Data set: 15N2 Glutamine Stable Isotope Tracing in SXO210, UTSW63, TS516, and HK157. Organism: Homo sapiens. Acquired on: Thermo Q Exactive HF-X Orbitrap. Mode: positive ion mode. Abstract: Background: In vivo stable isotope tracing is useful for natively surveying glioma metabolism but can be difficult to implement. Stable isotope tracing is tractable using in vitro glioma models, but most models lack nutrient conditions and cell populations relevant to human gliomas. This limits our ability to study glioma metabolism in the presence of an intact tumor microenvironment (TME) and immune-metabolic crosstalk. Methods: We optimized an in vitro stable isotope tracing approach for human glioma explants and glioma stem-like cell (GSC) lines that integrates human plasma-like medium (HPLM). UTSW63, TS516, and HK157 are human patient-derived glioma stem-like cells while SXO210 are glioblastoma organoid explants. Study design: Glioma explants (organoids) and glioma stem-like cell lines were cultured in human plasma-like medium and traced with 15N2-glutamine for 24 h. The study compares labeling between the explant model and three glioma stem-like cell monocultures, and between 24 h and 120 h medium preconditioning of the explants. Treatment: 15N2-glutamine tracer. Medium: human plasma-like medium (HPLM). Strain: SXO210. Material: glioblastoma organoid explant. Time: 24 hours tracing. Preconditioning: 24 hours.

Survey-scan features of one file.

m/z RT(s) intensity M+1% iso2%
162.112 409 1.7e5 - -
143.081 409 6.9e4 - -
624.233 409 3.9e4 - -
196.118 409 3.8e4 - -
277.060 409 3.7e4 - -
270.147 410 1.0e5 - -
118.089 410 7.0e4 - -
121.065 410 3.0e4 - -
195.031 411 1.5e5 - -
181.033 411 9.5e4 - -
118.065 411 5.2e4 - -
202.191 411 4.0e4 - -
80.954 411 3.8e4 - -
282.896 411 2.8e4 - -
182.031 413 3.7e5 - -
266.865 413 1.0e5 - -
131.117 413 6.8e4 - -
212.089 413 5.5e4 - -
391.282 413 4.2e4 - -
154.005 414 4.6e5 - -
178.107 414 2.6e5 - -
94.929 414 2.0e5 - -
198.112 414 1.7e5 - -
241.049 414 1.4e5 - -
86.071 414 1.3e5 - -
302.915 414 9.2e4 - -
447.121 414 7.9e4 - -
244.931 414 7.6e4 - -
141.005 414 4.9e4 - -
209.993 414 3.8e4 - -
108.044 414 2.9e4 - -
278.954 415 2.5e5 - -
250.891 415 1.5e5 - -
260.905 415 1.1e5 - -
205.998 415 8.1e4 - -
360.957 415 7.8e4 - -
342.908 415 7.4e4 - -
73.028 415 5.6e4 - -
276.879 415 5.5e4 - -
218.895 415 5.0e4 - -
282.839 415 5.0e4 - -
213.094 415 3.7e4 - -
368.944 415 3.7e4 - -
162.108 416 2.5e5 16 -
130.108 416 1.9e5 - -
167.048 416 1.1e5 - -
200.893 416 1.1e5 - -
127.106 416 7.7e4 - -
379.992 416 5.8e4 - -
420.969 416 5.6e4 - -
333.114 416 5.5e4 - -
72.081 416 5.2e4 - -
238.128 416 4.7e4 - -
88.087 416 3.9e4 - -
97.076 417 6.5e5 - -
222.004 417 4.6e5 - -
200.022 417 1.8e5 - -
372.099 417 1.2e5 - -
201.123 417 6.2e4 - -
103.039 417 6.1e4 - -
199.999 417 4.6e4 - -
171.076 417 3.5e4 - -
590.423 417 3.3e4 - -
194.081 417 3.3e4 - -
285.610 417 3.2e4 - -
77.832 417 3.0e4 - -
79.990 418 5.6e5 - -
78.956 418 5.0e5 - -
102.091 418 3.4e5 - -
158.012 418 1.6e5 - -
180.978 418 1.4e5 - -
140.118 418 1.4e5 - -
181.024 418 1.1e5 - -
286.942 418 8.4e4 - -
153.102 418 5.7e4 - -
160.097 418 5.4e4 - -
274.910 418 5.2e4 - -
250.941 418 4.2e4 - -
344.227 418 3.9e4 - -
141.102 418 3.4e4 - -
448.120 418 3.4e4 - -
160.133 420 1.7e5 - -
155.154 420 7.2e4 - -
118.084 420 6.6e4 - -
250.177 420 6.4e4 - -
334.921 420 5.0e4 - -
426.985 420 4.7e4 - -
190.071 420 4.6e4 - -
107.060 420 4.6e4 - -
146.165 420 4.5e4 - -
167.964 420 4.4e4 - -
153.064 420 4.3e4 - -
96.081 420 4.0e4 - -
297.099 420 3.8e4 - -
208.117 420 3.7e4 - -
195.122 421 6.9e4 - -
146.117 421 6.3e4 - -
162.124 421 6.0e4 - -
326.877 421 5.5e4 - -
196.952 421 5.4e4 - -
162.100 421 4.4e4 - -
148.113 422 1.9e5 - -
304.007 422 6.5e4 - -
336.192 422 4.3e4 - -
158.081 422 3.5e4 - -
138.055 422 3.5e4 - -
125.090 422 3.3e4 - -
189.123 423 8.4e4 - -
117.102 423 7.5e4 - -
136.075 423 5.3e4 - -
115.094 423 4.9e4 - -
235.079 423 3.7e4 - -
182.080 424 2.1e5 - -
369.121 424 1.3e5 - -
121.039 424 1.0e5 - -
372.829 424 5.1e4 - -
151.096 424 5.1e4 - -
118.064 424 4.2e4 - -
81.070 424 3.9e4 - -
147.117 424 3.5e4 - -
105.104 425 8.9e4 - -
137.071 425 5.8e4 - -
173.091 425 4.9e4 - -
224.062 425 4.0e4 - -
634.450 425 3.5e4 - -
146.019 425 2.9e4 - -
167.081 426 5.4e4 - -
590.424 426 4.2e4 - -
104.126 428 2.2e5 - -
215.175 428 1.3e5 - -
170.096 428 6.6e4 - -
212.101 428 4.0e4 - -
448.115 429 7.8e4 - -
237.978 429 6.0e4 - -
82.065 429 2.8e4 - -
149.128 430 1.1e5 - -
188.092 430 7.0e4 - -
391.283 430 6.6e4 - -
231.142 430 6.4e4 - -
104.109 431 3.0e5 - -
144.064 431 8.2e4 - -
104.114 431 6.9e4 - -
222.083 431 4.8e4 - -
246.996 431 4.8e4 - -
403.181 431 4.6e4 - -
122.078 432 4.7e5 - -
122.091 432 1.6e5 - -
289.088 432 8.6e4 - -
404.175 432 5.4e4 - -
126.066 432 5.3e4 - -
220.048 432 5.1e4 - -
340.880 432 4.6e4 - -
342.853 432 3.0e4 - -
127.050 433 1.8e5 - -
96.063 433 1.2e5 - -
212.101 433 9.0e4 - -
225.042 433 8.7e4 - -
195.122 433 8.5e4 - -
110.060 433 7.6e4 - -
237.910 433 5.9e4 - -
212.152 433 5.8e4 - -
103.086 433 4.2e4 - -
213.098 435 4.3e5 - -
333.167 435 3.3e5 - -
233.914 435 2.7e5 - -
225.281 435 2.3e5 - -
123.078 435 2.0e5 - -
169.133 435 8.0e4 - -
77.831 435 4.7e4 - -
80.329 435 4.2e4 - -
235.912 436 3.0e5 - -
246.133 436 8.3e4 - -
73.028 436 7.1e4 - -
113.090 436 7.0e4 - -
158.081 436 6.2e4 - -
122.070 437 1.6e5 - -
162.075 437 1.5e5 - -
128.070 437 1.2e5 - -
121.726 437 8.1e4 - -
139.086 437 7.0e4 - -
344.890 437 6.6e4 - -
248.169 437 3.1e4 - -
122.056 438 5.4e5 - -
122.073 438 2.7e5 - -
122.088 438 2.6e5 - -
284.133 438 9.7e4 - -
127.050 438 7.7e4 - -
212.038 438 4.7e4 - -
122.093 439 1.4e5 - -
320.872 439 1.1e5 - -
176.091 439 8.7e4 - -
105.066 439 5.4e4 - -
420.317 439 3.7e4 - -
225.029 440 1.4e5 - -
194.102 442 4.9e5 - -
122.092 442 1.5e5 - -
145.985 442 8.1e4 - -
322.076 442 7.6e4 - -
118.064 442 6.0e4 - -
160.096 442 5.6e4 - -
305.898 442 4.7e4 - -
118.110 442 4.4e4 - -
634.451 442 4.0e4 - -
336.847 442 3.7e4 - -
122.084 443 5.0e5 - -
304.898 443 1.3e5 - -
74.061 443 8.8e4 - -
373.097 443 8.7e4 - -
212.101 443 8.3e4 - -
278.902 443 6.6e4 - -
193.133 443 4.1e4 - -
182.190 443 3.8e4 - -
229.117 443 3.6e4 - -
698.253 443 3.4e4 - -
109.076 444 2.2e5 - -
200.058 444 8.9e4 - -
72.044 444 8.1e4 - -
166.053 444 7.5e4 - -
173.092 444 7.2e4 - -
239.148 444 5.7e4 - -
206.066 444 5.7e4 - -
109.101 444 5.3e4 - -
126.074 444 5.0e4 - -
212.037 444 4.5e4 - -
213.094 444 4.1e4 - -
88.077 444 3.8e4 - -
129.102 445 1.4e5 - -
208.117 445 5.9e4 - -
178.035 445 5.5e4 - -
206.077 445 5.0e4 - -
195.105 445 3.9e4 - -
313.112 445 3.6e4 - -
124.087 446 6.4e5 - -
134.081 446 5.3e5 - -
252.143 446 4.0e5 8 -
123.079 446 8.2e4 - -
104.016 446 7.8e4 - -
154.044 446 6.6e4 - -
400.886 446 6.2e4 - -
185.128 446 3.9e4 - -
313.175 446 3.5e4 - -
256.175 446 2.9e4 - -
88.060 446 2.9e4 - -
113.034 447 1.4e5 - -
430.087 447 9.9e4 - -
140.003 447 9.1e4 - -
370.294 447 7.0e4 - -
98.071 447 4.6e4 - -
83.074 447 3.9e4 - -
321.913 447 3.7e4 - -
338.883 448 2.1e5 16 23
405.198 448 6.8e4 - -
337.886 448 5.7e4 - -
186.034 448 5.4e4 - -
168.113 448 5.3e4 - -
170.117 448 4.2e4 - -
121.065 448 4.1e4 - -
108.044 448 4.0e4 - -
158.153 448 3.8e4 - -
439.209 448 3.5e4 - -
144.102 448 3.4e4 - -
96.081 448 3.4e4 - -
228.089 450 6.0e4 - -
266.172 450 5.4e4 - -
228.122 450 3.5e4 - -
166.107 451 2.6e5 - -
212.101 451 9.1e4 - -
247.139 451 8.4e4 - -
426.882 451 3.9e4 - -
98.919 451 3.9e4 - -
211.107 451 3.9e4 - -
73.028 451 3.7e4 - -
235.080 451 3.5e4 - -
128.070 452 1.6e5 - -
146.081 452 1.5e5 - -
212.088 452 9.6e4 - -
142.097 452 8.1e4 - -
201.086 452 7.9e4 - -
222.083 452 4.5e4 - -
149.071 452 3.8e4 - -
152.948 452 3.7e4 - -
136.061 453 1.6e5 - -
122.056 453 1.6e5 - -
290.268 453 9.9e4 - -
404.175 453 7.0e4 - -
172.133 453 5.9e4 - -
354.856 453 5.2e4 - -
190.107 453 3.9e4 - -
231.023 454 8.0e4 - -
133.060 454 6.7e4 - -
131.118 454 4.9e4 - -
161.091 455 1.9e5 - -
322.909 455 1.6e5 - -
250.177 455 5.1e4 - -
115.094 455 4.1e4 - -
126.055 457 1.6e5 - -
115.050 457 5.2e4 - -
391.283 457 4.9e4 - -
355.068 458 1.4e5 - -
92.070 458 1.4e5 - -
431.084 458 1.3e5 - -
398.849 458 1.2e5 - -
225.281 459 3.9e5 - -
130.159 459 2.2e5 - -
262.200 459 2.1e5 - -
131.081 459 1.4e5 - -
155.081 459 9.5e4 - -
157.133 459 9.3e4 - -
400.242 459 6.4e4 - -
94.065 459 6.4e4 - -
699.253 459 5.8e4 - -
124.087 460 5.8e5 - -
166.097 460 1.5e5 - -
130.086 460 1.1e5 - -
452.320 460 6.4e4 - -
103.955 460 5.4e4 - -
429.087 461 4.6e5 - -
446.121 461 2.8e5 - -
199.001 461 1.5e5 - -
88.021 461 1.3e5 - -
210.053 461 1.3e5 - -
210.997 461 1.0e5 - -
382.875 461 9.1e4 - -
193.001 461 8.0e4 - -
226.971 461 7.5e4 - -
179.063 461 6.6e4 - -
371.100 462 4.4e5 - -
446.118 462 3.0e5 - -
447.115 462 2.3e5 - -
385.152 462 2.1e5 - -
328.160 462 1.5e5 - -
215.102 462 1.1e5 - -
207.017 462 8.7e4 - -
465.142 462 5.8e4 - -
180.086 463 3.6e5 - -
129.066 463 1.9e5 - -
185.055 463 1.8e5 - -
458.345 463 1.5e5 - -
396.841 463 1.0e5 - -
210.133 463 8.9e4 - -
202.179 463 7.5e4 - -
112.075 463 7.1e4 - -
377.228 463 7.1e4 - -
214.179 463 6.7e4 - -
205.118 465 8.0e4 - -
310.200 465 6.7e4 - -
102.055 466 2.4e5 - -
123.055 466 1.3e5 - -
208.169 466 1.2e5 - -
184.063 467 3.8e5 - -
469.274 467 3.3e5 - -
157.097 467 2.6e5 - -
313.142 467 2.4e5 - -
125.107 467 1.0e5 - -
354.284 467 8.2e4 - -
370.294 467 7.0e4 - -
102.034 467 6.6e4 - -
290.268 467 6.3e4 - -
118.110 467 5.8e4 - -
172.133 467 5.4e4 - -
112.895 468 5.5e5 - -
463.145 468 3.7e5 - -
402.178 468 3.4e5 - -
98.919 468 2.4e5 - -
82.945 468 2.4e5 - -
100.112 468 2.4e5 - -
114.892 468 1.8e5 - -
169.985 468 1.4e5 - -
383.216 468 9.0e4 - -
123.079 468 7.4e4 - -
208.117 468 5.0e4 - -
214.090 469 5.7e5 - -
198.010 469 2.5e5 - -
223.063 469 2.3e5 - -
156.983 469 2.1e5 - -
187.126 469 1.7e5 - -
148.003 469 8.4e4 - -
110.027 470 5.9e5 - -
151.115 470 1.3e5 - -
719.055 471 3.8e5 - -
338.048 471 3.3e5 - -
177.043 471 1.8e5 - -
336.052 471 1.8e5 - -
179.040 471 1.7e5 - -
875.066 471 1.7e5 66 -
287.043 471 1.3e5 - -
382.043 471 1.1e5 - -
414.320 471 1.0e5 - -
285.046 473 2.1e5 - -
873.072 473 1.4e5 83 -
721.051 473 1.4e5 - -
127.050 473 1.4e5 - -
283.048 473 1.1e5 - -
146.092 474 4.9e5 - -
340.046 474 2.1e5 - -
707.073 474 2.1e5 - -
279.092 474 1.4e5 - -
872.073 474 1.2e5 - -
821.065 474 9.1e4 - -
209.987 474 5.8e4 - -
